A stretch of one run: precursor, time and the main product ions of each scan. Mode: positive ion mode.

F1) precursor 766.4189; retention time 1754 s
90.018 5
133.086 11
146.982 13
156.044 4
172.198 5
184.073 100
327.175 13
328.179 8
330.081 5
346.191 5
447.854 5
668.474 72
707.503 6
766.419 83

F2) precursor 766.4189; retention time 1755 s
184.075 11
482.278 12
548.326 15
625.432 8
667.420 7
668.483 100
705.800 6
706.541 20
707.610 42
708.581 6
731.440 15
748.040 10
749.365 72
766.420 37

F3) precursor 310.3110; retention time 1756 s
149.175 2
153.184 3
163.138 3
170.220 3
191.224 2
212.187 4
223.270 3
226.177 4
251.214 2
254.290 6
265.224 2
275.269 55
292.246 5
293.256 100

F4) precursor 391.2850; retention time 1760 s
71.078 14
85.064 7
113.053 60
141.052 14
148.948 81
166.949 17
233.037 37
247.055 5
251.115 6
261.029 85
275.124 3
279.089 100
289.099 19
373.236 4

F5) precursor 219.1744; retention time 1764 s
112.880 3
133.122 6
140.882 3
145.091 63
157.181 10
159.137 17
159.864 5
161.206 10
163.150 100
175.019 7
175.892 19
176.960 6
201.027 90
204.050 5

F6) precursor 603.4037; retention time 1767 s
265.211 72
319.148 96
373.189 33
407.458 44
425.314 47
517.876 52
529.319 40
543.484 72
544.665 34
567.212 33
584.817 74
585.437 100
594.258 50
595.849 38

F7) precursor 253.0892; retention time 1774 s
137.120 5
147.110 5
155.067 4
168.914 8
175.027 13
177.021 17
193.062 34
194.993 61
197.102 7
207.225 16
210.982 85
211.851 11
217.244 16
235.137 100

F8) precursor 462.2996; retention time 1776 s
120.982 9
121.977 4
137.001 39
138.993 12
148.988 3
162.009 91
163.004 24
178.027 100
179.035 53
179.995 2

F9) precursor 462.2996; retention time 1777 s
136.920 19
161.937 34
162.970 3
177.955 100
178.922 13
444.317 6
445.229 3

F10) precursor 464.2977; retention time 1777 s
122.980 9
123.976 3
137.001 2
138.999 39
140.991 13
150.986 2
162.009 5
164.007 92
165.002 24
178.028 5
180.026 100
181.033 53
181.994 2
407.251 3

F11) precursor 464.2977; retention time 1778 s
122.906 3
138.879 17
163.892 35
164.872 4
178.022 4
178.910 7
179.909 100
180.909 14
406.356 4
407.315 4
408.253 5
422.205 9
446.325 6
447.245 6

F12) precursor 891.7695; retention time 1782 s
577.438 16
607.478 20
703.815 24
791.320 22
804.777 100
831.719 18
832.453 72
833.636 35
849.419 15
855.664 18
870.060 18
873.645 89
874.476 37
876.722 17

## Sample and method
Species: Homo sapiens
MS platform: LTQ Orbitrap Velos
Preparation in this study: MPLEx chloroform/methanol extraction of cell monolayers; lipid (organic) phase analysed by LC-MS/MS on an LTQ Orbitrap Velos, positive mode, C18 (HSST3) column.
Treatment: pandemic H1N1 influenza virus (Cal04)
Method: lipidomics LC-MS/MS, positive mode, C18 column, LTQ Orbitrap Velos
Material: cultured lung cells, lipid extract
Extract: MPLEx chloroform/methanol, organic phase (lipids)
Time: 12 h
Strain: Calu-3
Title: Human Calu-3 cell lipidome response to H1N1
